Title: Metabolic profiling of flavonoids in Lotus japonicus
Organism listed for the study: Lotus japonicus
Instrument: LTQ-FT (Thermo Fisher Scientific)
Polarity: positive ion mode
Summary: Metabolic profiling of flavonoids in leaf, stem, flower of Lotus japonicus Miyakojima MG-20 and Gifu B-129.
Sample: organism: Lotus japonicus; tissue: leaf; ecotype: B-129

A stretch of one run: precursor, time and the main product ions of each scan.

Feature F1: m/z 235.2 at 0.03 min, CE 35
85.9:999 86.9:54 179.0:25 193.7:20

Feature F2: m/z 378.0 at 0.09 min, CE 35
129.9:13 130.1:11 307.9:41 308.9:110 309.9:999 310.9:117 317.0:13 330.9:20 331.8:16 335.7:17 336.9:29 337.6:19 359.9:11 366.9:16

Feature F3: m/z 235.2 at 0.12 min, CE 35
85.9:999 86.9:58 122.9:12 179.0:51 180.0:11 192.7:24 193.0:12 193.8:19 217.9:10

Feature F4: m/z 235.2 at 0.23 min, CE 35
85.9:999 87.0:57 179.0:27 193.8:31

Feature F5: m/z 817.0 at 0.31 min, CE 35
345.8:132 346.2:212 347.8:206 437.8:206 438.9:144 439.7:999 440.9:445 441.9:801 442.9:125 443.9:179 457.3:114 533.9:280 619.1:133 673.6:121 680.8:146 681.6:130 721.6:108 786.3:125

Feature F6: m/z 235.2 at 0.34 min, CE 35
85.9:999 86.9:42 179.1:18 193.9:13

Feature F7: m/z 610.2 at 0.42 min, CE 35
195.0:124 236.0:72 266.8:68 355.0:304 356.0:73 365.1:89 366.1:34 368.1:129 397.1:999 398.1:291 434.0:35 436.1:122 448.1:923 449.1:251 450.1:59 577.2:216 578.2:86 592.1:69

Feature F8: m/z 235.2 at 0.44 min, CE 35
86.0:999 87.0:61 179.0:22 193.9:18

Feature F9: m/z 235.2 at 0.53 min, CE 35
85.9:999 86.9:42 179.0:36 193.8:13 216.9:12

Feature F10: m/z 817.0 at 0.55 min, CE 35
241.9:44 243.9:47 343.9:130 345.9:218 347.8:83 437.9:349 438.9:92 439.9:999 440.9:137 441.8:423 442.8:60 443.9:58 457.4:60 531.8:48 533.9:119 535.7:70 619.0:71 679.8:36

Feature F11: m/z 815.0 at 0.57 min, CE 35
241.9:124 243.9:55 341.7:59 343.7:108 343.9:122 345.9:163 437.9:999 438.9:161 439.8:950 440.7:83 440.9:73 441.8:213 455.5:73 457.4:93 531.8:133 533.9:138 616.9:60 617.1:54

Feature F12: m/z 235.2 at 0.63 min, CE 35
85.9:999 87.0:59 178.9:11

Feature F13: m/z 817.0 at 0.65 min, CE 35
242.0:82 343.9:87 345.8:165 347.9:68 437.9:460 438.8:106 439.0:82 439.9:999 440.9:204 441.8:400 443.9:51 457.7:55 531.9:70 533.8:107 534.0:106 536.0:85 618.9:68 619.1:80

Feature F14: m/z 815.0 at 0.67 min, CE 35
241.9:140 243.9:56 343.9:160 345.8:102 346.0:112 437.9:808 438.9:164 439.9:999 440.8:123 441.0:98 442.0:265 455.4:57 456.8:50 457.4:66 531.9:127 533.9:180 536.0:52 618.9:75

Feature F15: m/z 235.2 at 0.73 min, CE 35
86.0:999 87.0:57

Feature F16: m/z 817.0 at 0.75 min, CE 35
241.9:69 242.1:56 343.9:95 345.9:171 437.9:381 438.9:74 439.9:999 440.8:186 441.8:528 442.8:63 443.8:50 457.3:61 457.7:54 532.0:66 533.9:129 534.0:130 535.8:120 619.0:70

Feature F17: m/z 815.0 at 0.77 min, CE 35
241.9:117 341.8:52 343.7:116 343.9:165 345.9:144 437.9:750 438.8:180 439.9:999 440.9:117 441.9:265 457.1:57 457.3:55 457.5:86 457.8:70 531.9:94 533.8:118 534.0:134 616.7:65

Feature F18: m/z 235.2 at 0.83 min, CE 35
85.9:999 86.9:63

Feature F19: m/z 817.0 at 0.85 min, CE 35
241.8:82 344.0:90 345.9:150 347.8:68 348.0:69 437.9:537 438.9:137 439.9:999 440.9:154 441.9:438 442.9:54 443.9:47 457.5:64 532.0:49 533.8:81 534.0:116 617.1:69 619.1:75

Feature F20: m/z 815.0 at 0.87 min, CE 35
242.0:128 343.7:134 344.0:154 345.9:171 437.9:827 438.8:137 439.9:999 440.9:116 441.9:264 455.4:69 457.0:63 457.2:65 531.8:161 533.8:107 535.7:67 536.0:72 618.9:60 738.6:68

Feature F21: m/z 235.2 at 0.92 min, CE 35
85.9:999 86.9:49

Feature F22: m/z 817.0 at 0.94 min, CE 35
241.9:72 243.9:58 343.9:102 346.0:249 347.9:86 437.9:377 438.9:49 439.8:999 440.9:181 441.9:417 442.9:44 444.0:72 457.5:75 532.0:52 533.8:90 534.8:53 535.9:67 618.9:57

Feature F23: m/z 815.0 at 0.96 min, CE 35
241.9:84 343.9:204 345.9:187 347.8:85 437.9:848 438.6:87 438.9:112 439.9:999 440.8:111 441.9:294 455.3:76 457.8:65 531.8:125 533.8:148 534.0:182 536.0:70 619.0:86 804.0:62

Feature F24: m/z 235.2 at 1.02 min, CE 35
85.9:999 87.0:57 179.0:12

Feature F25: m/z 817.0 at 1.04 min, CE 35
242.0:73 244.0:41 343.9:92 345.9:147 347.9:63 437.9:418 438.9:70 439.8:999 440.9:136 441.8:409 442.8:40 443.8:50 457.5:45 457.7:47 532.0:44 533.9:110 535.8:56 619.0:56

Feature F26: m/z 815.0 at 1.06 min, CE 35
242.1:169 341.9:56 343.9:299 345.9:202 437.9:999 438.9:178 439.9:939 440.8:89 441.9:263 455.5:60 457.3:119 457.6:68 459.4:55 531.7:116 532.0:126 533.9:165 617.1:56 618.9:69

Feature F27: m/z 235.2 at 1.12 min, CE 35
85.9:999 86.9:50 179.0:11

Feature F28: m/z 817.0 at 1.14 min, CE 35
241.9:62 244.0:50 343.9:98 345.8:154 346.0:149 347.9:49 437.9:314 438.9:80 439.9:999 440.9:166 441.9:407 443.9:51 457.4:64 531.9:56 533.9:114 535.0:42 535.8:80 619.0:42

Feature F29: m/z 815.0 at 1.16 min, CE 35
242.0:73 341.9:67 343.9:162 345.9:202 348.0:58 437.9:817 438.9:104 439.9:999 440.8:120 441.0:127 441.9:339 455.4:86 455.6:95 457.6:58 531.8:123 533.9:155 619.0:63 619.1:53

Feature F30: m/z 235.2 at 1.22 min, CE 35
86.0:999 87.0:54 178.9:17

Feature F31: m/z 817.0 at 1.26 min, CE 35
242.0:74 243.9:43 343.9:113 345.9:193 347.9:61 437.9:308 438.9:94 439.9:999 440.8:128 441.8:322 442.9:53 457.4:50 457.7:48 531.6:41 531.9:56 533.9:103 536.1:42 619.0:46

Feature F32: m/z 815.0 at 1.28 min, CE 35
242.0:110 343.9:150 345.9:177 437.9:674 438.9:116 439.9:999 440.9:102 441.9:184 455.4:108 455.7:39 457.5:74 531.9:108 532.8:47 533.9:117 535.9:87 617.0:52 618.9:88 708.8:41

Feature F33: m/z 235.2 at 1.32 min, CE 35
86.0:999 87.0:62

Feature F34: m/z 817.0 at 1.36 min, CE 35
242.0:101 343.9:91 345.8:105 346.0:116 347.8:73 437.8:447 438.8:65 439.9:999 440.9:274 441.9:437 442.7:55 442.9:57 457.5:75 531.9:84 533.9:186 535.8:65 618.9:84 786.4:52

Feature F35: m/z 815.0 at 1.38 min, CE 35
242.0:117 344.0:220 345.9:184 437.9:688 438.8:146 439.9:999 440.8:169 441.9:199 455.6:78 457.4:64 457.7:102 531.7:88 532.0:138 533.8:152 534.1:61 618.9:92 619.1:62 682.2:62

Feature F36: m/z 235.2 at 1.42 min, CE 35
86.0:999 87.0:63

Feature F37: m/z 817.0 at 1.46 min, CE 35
241.8:106 243.8:50 343.8:112 345.9:222 347.9:69 437.9:495 438.8:63 439.9:999 440.8:129 441.9:416 443.7:47 443.9:47 457.4:81 457.8:49 531.9:56 533.8:193 535.7:61 786.2:55

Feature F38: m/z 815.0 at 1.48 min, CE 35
242.0:75 343.9:90 345.9:156 347.8:59 348.0:67 437.9:879 438.9:129 439.9:999 440.6:64 440.8:101 441.1:59 441.8:181 457.4:60 457.9:47 531.9:93 533.9:182 617.0:68 619.0:94

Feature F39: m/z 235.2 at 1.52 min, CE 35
85.9:999 86.9:41

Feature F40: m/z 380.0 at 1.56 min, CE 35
309.9:127 310.9:385 311.9:999 312.8:107 339.8:14 362.8:13

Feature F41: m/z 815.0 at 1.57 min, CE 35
242.0:91 243.9:72 343.9:152 345.9:179 347.8:72 437.9:568 438.9:123 439.9:999 440.9:103 441.9:188 455.2:45 455.4:49 457.6:59 531.9:122 533.8:103 536.0:46 618.9:54 619.1:62

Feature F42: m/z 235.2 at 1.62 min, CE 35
85.9:999 87.0:56 193.8:13

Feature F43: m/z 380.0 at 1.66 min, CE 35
309.9:116 310.9:356 311.9:999 312.9:140 338.8:10 339.7:12

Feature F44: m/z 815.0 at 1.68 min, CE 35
241.9:81 244.1:49 341.9:57 343.9:148 345.8:165 437.9:748 438.9:101 439.9:999 440.8:84 441.0:63 441.8:308 455.6:73 457.4:96 531.7:72 532.0:82 533.9:129 619.1:75 738.8:54

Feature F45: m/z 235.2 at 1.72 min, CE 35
85.9:999 87.0:62 179.0:14 179.2:18 193.7:13 193.9:11 226.5:16

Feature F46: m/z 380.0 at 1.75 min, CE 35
309.9:116 310.9:428 311.9:999 312.8:137 339.7:12

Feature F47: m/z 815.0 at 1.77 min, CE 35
241.8:100 343.9:165 345.9:169 348.0:47 437.9:750 438.9:148 439.9:999 440.9:81 441.8:187 455.3:46 457.1:53 457.5:70 531.6:76 531.9:112 533.9:134 616.9:57 619.1:85 796.4:51

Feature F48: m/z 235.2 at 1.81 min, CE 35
85.9:999 86.9:43 179.0:17

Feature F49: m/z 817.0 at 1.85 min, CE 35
241.9:112 243.7:50 343.7:108 343.9:111 345.8:143 348.0:82 437.8:440 438.6:66 438.9:83 439.9:999 440.9:169 441.9:437 442.9:95 457.4:92 531.9:82 533.7:104 534.0:114 535.8:70

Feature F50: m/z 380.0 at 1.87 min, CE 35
310.0:112 310.9:423 311.9:999 312.8:124

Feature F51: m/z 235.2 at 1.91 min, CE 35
85.9:999 86.9:62 179.1:17

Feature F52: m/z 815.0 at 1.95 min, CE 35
242.0:105 242.2:70 343.7:116 343.9:152 344.8:55 345.9:159 347.8:54 437.9:737 438.8:192 439.8:999 440.8:127 441.8:315 457.5:59 531.9:157 533.9:132 536.1:61 617.0:61 619.1:112

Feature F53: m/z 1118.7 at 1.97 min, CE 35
508.8:136 665.7:65 901.4:331 931.5:131 956.4:65 1005.2:75 1043.5:83 1062.4:200 1071.7:89 1082.4:78 1083.7:187 1090.9:154 1091.5:74 1099.1:138 1100.0:216 1100.4:135 1100.8:378 1101.4:999

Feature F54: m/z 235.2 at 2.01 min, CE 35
85.9:999 87.0:64 193.9:12

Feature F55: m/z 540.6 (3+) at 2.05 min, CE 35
456.1:31 491.1:170 491.4:101 491.7:71 497.6:34 498.3:20 509.6:113 509.9:92 525.3:82 526.1:27 582.5:34 583.2:30 679.9:38 680.2:52 736.2:999 736.8:636 737.2:298 737.8:30

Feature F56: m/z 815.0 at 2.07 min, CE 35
241.9:94 243.9:70 343.9:152 345.9:179 437.9:781 438.9:178 439.9:999 440.9:106 441.9:246 457.2:70 457.5:59 457.7:77 531.8:74 532.0:78 533.9:118 535.7:57 617.0:69 618.9:65

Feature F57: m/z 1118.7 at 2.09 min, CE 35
727.4:32 762.2:62 858.9:113 907.2:69 978.8:149 1002.3:135 1003.2:82 1043.0:33 1043.2:34 1043.5:201 1048.1:110 1073.4:80 1080.9:122 1083.5:54 1098.6:74 1099.4:59 1101.4:999 1101.6:511

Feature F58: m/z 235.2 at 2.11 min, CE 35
85.9:999 86.9:51 178.9:27 194.9:12

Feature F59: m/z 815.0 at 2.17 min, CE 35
241.8:112 242.0:84 244.0:83 343.8:202 345.9:178 437.9:934 439.0:169 439.9:999 440.8:89 441.1:95 442.0:231 455.1:90 455.4:109 457.3:113 531.8:110 533.9:189 535.9:66 617.0:84

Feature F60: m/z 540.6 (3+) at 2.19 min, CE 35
474.7:25 481.8:41 482.2:26 491.2:129 491.5:115 497.6:92 498.2:39 509.6:100 509.9:103 525.3:64 525.7:76 526.1:32 583.2:26 679.8:42 680.3:39 736.3:999 736.8:793 737.2:313

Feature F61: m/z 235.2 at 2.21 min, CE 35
85.9:999 87.0:67

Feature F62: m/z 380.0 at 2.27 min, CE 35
309.8:119 310.9:393 311.9:999 312.9:119 338.8:13

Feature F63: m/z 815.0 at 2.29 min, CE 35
242.0:111 244.1:46 341.7:53 343.9:223 345.8:83 347.9:53 437.9:666 438.9:155 439.9:999 440.8:86 441.0:78 441.9:305 455.3:48 457.4:81 507.9:48 531.9:97 533.9:140 618.9:70

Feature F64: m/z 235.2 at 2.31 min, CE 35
85.9:999 86.9:49 179.1:17

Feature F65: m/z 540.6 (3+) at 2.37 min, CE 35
456.0:30 491.2:103 491.5:96 491.9:37 497.8:65 498.2:28 498.5:28 509.4:63 509.7:117 525.8:69 582.6:42 626.3:26 679.7:50 680.1:41 680.4:49 736.3:999 736.7:800 737.2:368

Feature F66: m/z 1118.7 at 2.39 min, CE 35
464.0:89 566.2:18 665.7:58 845.7:90 848.8:50 849.3:37 868.6:122 972.0:48 993.3:46 1020.2:36 1043.3:52 1061.4:119 1072.8:52 1082.3:39 1083.3:93 1101.4:999

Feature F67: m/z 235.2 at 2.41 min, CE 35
85.9:999 87.0:62 179.0:11

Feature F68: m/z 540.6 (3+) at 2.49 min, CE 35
491.2:198 497.6:68 509.6:182 510.4:23 521.7:25 524.9:24 525.4:78 525.8:49 582.7:29 626.2:22 679.8:45 680.3:57 680.9:37 736.2:999 736.8:876 737.2:342 737.7:72 808.3:23

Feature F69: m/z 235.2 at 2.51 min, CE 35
86.0:999 86.9:45 193.9:11

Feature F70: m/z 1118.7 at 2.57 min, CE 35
766.5:32 817.7:42 981.0:24 1013.8:102 1042.6:52 1055.2:104 1073.0:56 1076.3:202 1096.2:219 1096.7:23 1097.7:104 1099.6:46 1100.2:65 1100.5:24 1100.8:128 1101.2:999 1101.7:179 1101.9:118

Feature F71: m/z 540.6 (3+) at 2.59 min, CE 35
481.8:27 491.1:168 491.6:95 497.7:49 498.2:43 498.8:28 509.5:137 509.8:62 521.9:30 525.5:61 526.1:32 582.6:48 679.8:62 680.1:42 736.3:999 736.8:797 737.3:309 737.8:76

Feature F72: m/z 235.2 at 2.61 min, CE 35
86.0:999 87.0:42

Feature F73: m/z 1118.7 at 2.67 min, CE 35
613.2:33 649.5:51 680.2:30 776.3:57 892.1:16 892.5:78 1009.5:26 1018.5:68 1034.9:33 1043.1:37 1089.8:104 1100.9:167 1101.4:999 1102.4:12

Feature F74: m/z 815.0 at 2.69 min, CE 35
241.9:189 343.7:171 343.9:162 345.8:183 346.1:109 402.0:87 437.8:999 438.8:181 439.8:953 440.8:85 441.1:62 441.9:403 457.5:92 531.8:163 533.8:133 534.1:71 616.9:55 796.0:63
